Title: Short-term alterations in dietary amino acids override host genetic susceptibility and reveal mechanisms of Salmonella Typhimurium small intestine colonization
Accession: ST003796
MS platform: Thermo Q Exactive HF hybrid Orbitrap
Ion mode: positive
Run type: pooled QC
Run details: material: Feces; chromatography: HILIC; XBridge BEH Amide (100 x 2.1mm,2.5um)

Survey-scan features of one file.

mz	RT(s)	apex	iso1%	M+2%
536.218	507	4.7e5	-	-
235.093	507	3.7e5	-	-
898.463	507	3.6e5	87	-
480.282	507	3.5e5	129	-
817.347	507	3.3e5	-	-
70.528	507	3.0e5	-	-
987.483	508	2.2e6	87	-
560.863	508	1.1e6	54	-
348.140	508	1.1e6	-	-
287.135	508	9.9e5	-	-
363.188	508	9.9e5	-	-
329.157	508	9.7e5	-	-
641.367	508	8.1e5	78	-
715.409	508	7.9e5	-	-
278.135	508	7.3e5	-	-
184.108	508	6.4e5	-	-
402.246	508	5.3e5	-	-
238.038	508	5.1e5	-	-
351.158	508	4.4e5	-	-
216.087	508	3.1e5	-	-
345.249	509	2.4e6	17	-
317.218	509	2.2e6	14	-
417.246	509	1.8e6	16	-
322.161	509	5.0e5	-	-
575.280	509	4.7e5	61	-
361.172	509	4.6e5	-	-
469.240	509	3.5e5	-	-
630.382	511	4.7e5	-	-
312.166	511	4.5e5	-	-
446.297	511	4.4e5	-	-
287.117	511	4.4e5	29	-
398.203	511	4.2e5	-	-
198.087	511	4.2e5	-	-
488.282	511	3.8e5	-	-
548.283	511	3.7e5	-	-
389.251	511	3.1e5	-	-
343.172	512	9.5e5	-	-
475.241	512	6.9e5	-	-
343.234	512	5.6e5	-	-
145.119	512	5.0e5	-	-
305.145	512	3.9e5	-	-
520.839	512	3.7e5	59	-
332.145	512	3.6e5	-	-
441.209	512	3.6e5	-	-
446.152	512	3.3e5	-	-
288.228	514	2.6e6	14	-
439.224	514	2.5e6	40	-
384.188	514	1.3e6	17	-
877.441	514	1.2e6	48	11
278.153	514	1.0e6	17	-
163.071	514	9.2e5	-	-
306.159	514	9.0e5	-	-
462.219	514	8.7e5	22	-
571.320	514	7.2e5	28	-
319.150	514	6.8e5	-	-
517.311	514	5.3e5	49	-
458.297	514	4.1e5	-	-
394.190	514	3.1e5	-	-
358.183	514	3.0e5	-	-
207.098	515	2.1e6	-	-
408.224	515	1.7e6	18	12
401.737	515	8.8e5	-	-
585.330	515	7.8e5	54	-
346.172	515	6.7e5	-	-
802.467	515	5.2e5	-	-
434.187	515	4.1e5	-	-
471.293	515	3.4e5	-	-
428.262	515	3.1e5	-	-
206.152	516	2.4e6	23	-
174.076	516	2.1e6	10	-
797.687	516	1.7e6	128	-
347.229	516	1.3e6	13	-
389.239	516	1.3e6	17	-
473.283	516	1.2e6	-	-
216.147	516	7.4e5	19	-
334.124	516	6.2e5	-	-
331.161	516	5.6e5	-	-
255.134	516	5.4e5	-	-
446.259	516	5.0e5	21	-
854.404	516	4.7e5	44	-
451.230	516	4.4e5	20	-
240.098	516	3.7e5	-	-
729.883	516	3.2e5	81	-
513.294	516	3.0e5	42	-
234.108	518	2.2e6	9	-
103.123	518	1.6e6	-	-
248.124	518	1.2e6	-	-
235.093	518	9.7e5	-	-
170.093	518	8.4e5	-	-
190.082	518	8.1e5	-	-
599.291	518	7.2e5	37	-
372.188	518	7.2e5	16	-
617.362	518	6.7e5	-	-
203.139	518	5.4e5	-	-
488.308	518	3.7e5	-	-
501.230	518	3.3e5	-	-
352.198	518	3.1e5	-	-
343.161	518	3.0e5	-	-
388.255	519	1.4e6	-	-
332.156	519	1.3e6	-	-
375.234	519	1.1e6	-	-
259.129	519	8.4e5	-	-
204.098	519	5.9e5	-	-
239.150	519	4.4e5	-	-
174.160	519	4.2e5	-	-
591.274	519	3.7e5	-	-
893.953	519	3.4e5	61	-
374.239	520	2.7e6	-	-
262.103	520	1.4e6	-	-
394.743	520	1.4e6	39	-
402.271	520	1.2e6	19	-
402.247	520	8.9e5	-	-
319.140	520	8.1e5	-	-
358.172	520	7.9e5	-	-
460.276	520	7.8e5	22	-
592.313	520	7.0e5	28	-
301.151	520	3.8e5	-	-
259.086	520	3.8e5	-	-
716.893	520	3.1e5	78	-
340.198	520	3.0e5	-	-
338.182	522	2.8e6	14	-
416.262	522	2.4e6	17	-
189.135	522	1.1e6	-	-
369.250	522	8.0e5	21	-
185.129	522	7.4e5	19	-
349.161	522	3.5e5	-	-
543.327	522	2.9e5	-	-
319.161	522	2.9e5	-	-
426.210	523	1.6e6	19	8
356.193	523	1.2e6	16	-
345.225	523	7.5e5	-	-
269.113	523	6.6e5	-	-
287.135	523	5.1e5	-	-
572.343	523	3.5e5	-	-
581.330	523	3.2e5	-	-
432.281	523	3.0e5	-	-
161.129	524	2.0e6	9	-
331.209	524	7.0e5	-	-
126.091	524	5.7e5	-	-
130.086	524	4.7e5	-	-
188.139	524	4.7e5	-	-
625.823	524	4.7e5	52	-
409.244	524	4.6e5	-	-
253.093	524	4.4e5	-	-
417.246	524	4.4e5	23	-
423.224	524	4.2e5	-	-
265.130	524	4.1e5	-	-
143.118	524	3.8e5	-	-
404.250	524	3.5e5	-	-
788.342	524	3.1e5	29	-
84.081	524	3.0e5	-	-
351.176	526	1.3e6	15	-
278.153	526	1.1e6	-	-
530.305	526	9.6e5	36	-
553.199	526	7.3e5	30	-
306.130	526	5.6e5	-	-
309.129	526	5.5e5	-	-
299.085	526	5.3e5	-	-
445.277	526	4.2e5	35	-
223.167	526	3.5e5	-	-
341.182	526	3.4e5	-	-
276.119	527	2.6e6	14	-
304.150	527	2.4e6	11	-
328.106	527	1.9e6	14	5
163.071	527	9.7e5	-	-
337.144	527	7.6e5	15	-
235.093	527	7.1e5	-	-
315.166	527	5.9e5	-	-
873.413	527	5.4e5	106	-
217.082	527	4.7e5	-	-
566.257	527	3.8e5	57	-
375.199	527	3.7e5	-	-
575.298	527	3.4e5	-	-
499.299	527	3.3e5	-	-
484.251	527	3.2e5	-	-
84.045	527	3.1e5	-	-
205.082	528	2.1e6	7	-
310.176	528	1.4e6	17	-
204.098	528	1.3e6	-	-
304.162	528	9.9e5	-	-
365.182	528	8.9e5	18	-
326.182	528	7.8e5	-	-
571.345	528	6.5e5	-	-
272.135	529	1.9e6	9	-
347.229	529	1.4e6	14	-
331.234	529	8.6e5	-	-
527.753	529	7.3e5	47	-
564.314	529	7.1e5	26	-
320.145	529	3.7e5	-	-
312.166	529	3.5e5	-	-
234.108	531	1.4e6	-	-
249.108	531	1.1e6	-	-
347.192	531	4.4e5	-	-
293.134	531	4.2e5	-	-
221.077	531	3.0e5	-	-
414.271	531	2.9e5	-	-
374.240	532	2.7e6	13	-
415.194	532	1.1e6	19	-
556.236	532	9.6e5	23	-
347.156	532	8.3e5	-	-
258.109	532	6.9e5	-	-
257.124	532	5.5e5	-	-
264.119	532	3.0e5	-	-
317.218	533	2.6e6	16	-
434.225	533	1.5e6	16	-
259.140	533	1.3e6	11	-
442.192	533	1.1e6	20	-
389.239	533	9.3e5	-	-
383.204	533	7.1e5	-	-
457.241	533	5.3e5	22	-
444.259	533	4.5e5	62	-
871.946	533	4.5e5	98	-
344.156	533	3.1e5	-	-
712.878	533	3.1e5	64	-
438.235	533	3.1e5	-	-
286.669	533	3.0e5	-	-
527.158	535	2.2e6	20	-
325.113	535	1.3e6	15	-
305.146	535	7.6e5	-	-
505.176	535	7.4e5	-	-
189.171	535	7.4e5	-	-
343.124	535	7.1e5	-	-
406.146	535	6.5e5	-	-
472.289	535	6.3e5	21	44
127.039	535	4.8e5	-	-
349.190	535	4.6e5	-	-
97.029	535	3.4e5	-	-
303.119	535	3.3e5	-	-
85.029	535	3.2e5	-	-
248.088	535	3.1e5	-	-
242.114	535	2.9e5	-	-
531.314	536	2.3e6	29	-
663.311	536	1.7e6	61	-
303.203	536	1.6e6	11	-
72.081	536	8.7e5	-	-
319.125	536	6.8e5	-	-
531.289	536	6.0e5	25	-
425.239	536	5.9e5	36	-
417.271	536	5.8e5	-	-
89.108	536	4.7e5	-	-
389.167	536	4.1e5	-	-
816.456	536	3.8e5	-	-
408.209	536	3.5e5	-	-
725.827	536	3.1e5	57	-
854.436	536	3.1e5	-	-
161.129	537	2.5e6	-	-
375.235	537	2.3e6	14	-
476.271	537	1.6e6	23	-
389.690	537	7.5e5	51	-
202.071	537	5.0e5	-	-
445.276	537	4.1e5	-	-
586.854	537	4.0e5	-	-
144.102	537	3.9e5	-	-
778.373	537	3.6e5	36	-
646.809	537	3.5e5	87	-
238.092	539	2.2e6	10	-
364.121	539	6.7e5	-	-
255.065	539	3.2e5	-	-
361.208	540	8.1e5	-	-
453.209	540	7.0e5	35	-
403.255	540	6.8e5	-	-
601.367	540	6.8e5	-	-
410.725	540	6.4e5	40	-
976.448	540	3.6e5	61	-
305.135	540	3.2e5	-	-
276.192	540	3.2e5	-	-
234.109	542	1.6e6	-	-
193.082	542	1.2e6	-	-
492.193	542	8.2e5	-	-
361.244	542	7.2e5	-	-
401.178	542	7.2e5	-	-
262.104	542	7.1e5	-	-
332.095	542	6.7e5	-	-
232.082	542	6.3e5	-	-
190.082	542	5.4e5	-	-
356.193	542	5.1e5	-	-
670.857	542	5.0e5	78	-
345.224	542	4.7e5	-	-
276.156	542	4.5e5	-	-
290.085	542	4.4e5	-	-
341.218	542	4.0e5	-	-
371.229	542	3.6e5	-	-
318.130	542	3.5e5	-	-
433.204	542	3.1e5	-	-
444.282	543	1.3e6	-	-
440.176	543	1.2e6	19	-
333.140	543	7.4e5	14	-
398.203	543	7.4e5	-	-
500.924	543	6.5e5	77	-
491.225	543	4.6e5	-	-
336.140	543	4.0e5	-	-
370.172	543	3.4e5	-	-
202.082	543	3.3e5	-	-
820.869	543	3.0e5	92	-
440.225	544	1.9e6	22	-
750.883	544	1.7e6	85	-
220.093	544	1.5e6	-	-
507.785	544	9.6e5	68	-
900.190	544	9.3e5	88	-
720.354	544	6.7e5	-	-
188.116	544	6.3e5	-	-
388.230	544	5.5e5	-	-
720.755	544	5.3e5	-	-
720.153	544	4.9e5	-	-
326.182	544	3.7e5	-	-
720.955	544	3.4e5	-	-
626.290	544	3.4e5	-	-
503.281	544	3.3e5	-	-
519.302	544	2.9e5	-	-
374.240	546	1.5e6	-	-
720.554	546	9.7e5	-	-
900.441	546	9.4e5	-	-
459.293	546	9.0e5	22	-
244.129	546	8.5e5	-	-
389.240	546	8.3e5	-	-
325.113	546	7.7e5	-	-
320.109	546	7.4e5	-	-
342.177	546	6.4e5	-	-
542.330	546	5.0e5	45	-
343.124	546	5.0e5	-	-
900.942	546	4.9e5	-	-
899.939	546	4.6e5	-	-
672.886	546	3.6e5	63	-
593.305	546	3.6e5	-	-
404.250	546	3.5e5	-	-
402.246	546	3.4e5	-	-
361.219	546	3.1e5	-	-
772.272	546	2.9e5	-	-
329.157	547	1.7e6	-	-
235.093	547	1.3e6	-	-
189.171	547	7.2e5	-	-
170.093	547	4.0e5	-	-
95.061	547	3.8e5	-	-
83.061	547	3.8e5	-	-
901.815	547	3.3e5	-	-
747.389	547	3.1e5	46	-
175.109	548	1.3e6	-	-
157.074	548	6.9e5	-	-
111.055	548	5.7e5	-	-
679.288	548	5.0e5	-	-
554.311	548	3.9e5	-	-
439.142	548	3.6e5	-	-
93.045	548	2.9e5	-	-
417.160	549	2.1e6	13	-
158.093	549	1.9e6	-	-
251.070	549	1.7e6	-	-
331.026	549	1.3e6	-	-
255.107	549	1.1e6	-	-
516.801	549	8.9e5	57	-
358.185	549	5.0e5	-	-
598.799	549	5.0e5	78	-
505.138	549	5.0e5	-	-
847.412	549	3.3e5	195	-
572.312	549	3.1e5	-	-
523.342	551	2.0e6	21	-
116.071	551	1.6e6	6	-
292.114	551	9.1e5	-	-
70.065	551	7.3e5	-	-
197.101	551	7.1e5	-	-
591.272	551	7.0e5	-	-
697.454	551	6.7e5	-	-
265.239	551	5.5e5	-	-
290.207	551	3.7e5	-	-
157.109	551	3.5e5	-	-
260.172	552	1.1e6	-	-
400.145	552	7.6e5	-	-
174.534	552	6.3e5	-	-
175.707	552	5.9e5	-	-
389.696	552	2.9e5	-	-
433.204	553	5.4e5	-	-
677.340	553	3.5e5	86	-
347.177	555	4.9e5	-	-
543.398	555	4.5e5	-	-
265.195	555	4.1e5	-	-
811.401	555	3.2e5	98	-
490.287	555	3.2e5	34	-
276.119	556	1.9e6	11	-
333.213	556	1.4e6	14	-
618.321	556	5.9e5	-	-
343.209	556	5.5e5	-	-
414.236	556	4.8e5	92	-
857.465	556	3.1e5	84	-
360.224	557	2.2e6	17	-
466.215	557	2.1e6	17	-
235.093	557	1.9e6	10	-
568.284	557	5.7e5	28	-
373.218	557	5.0e5	-	-
518.829	557	3.3e5	-	-
787.380	557	3.1e5	-	-
329.193	559	2.1e6	12	-
279.210	559	9.9e5	35	-
247.104	559	8.0e5	-	-
315.203	559	5.8e5	17	-
323.129	559	5.1e5	-	-
733.363	559	4.3e5	-	-
503.281	559	2.9e5	-	-
84.081	560	2.7e6	-	-
244.166	560	2.2e6	15	-
301.151	560	1.4e6	12	-
323.145	560	1.1e6	-	-
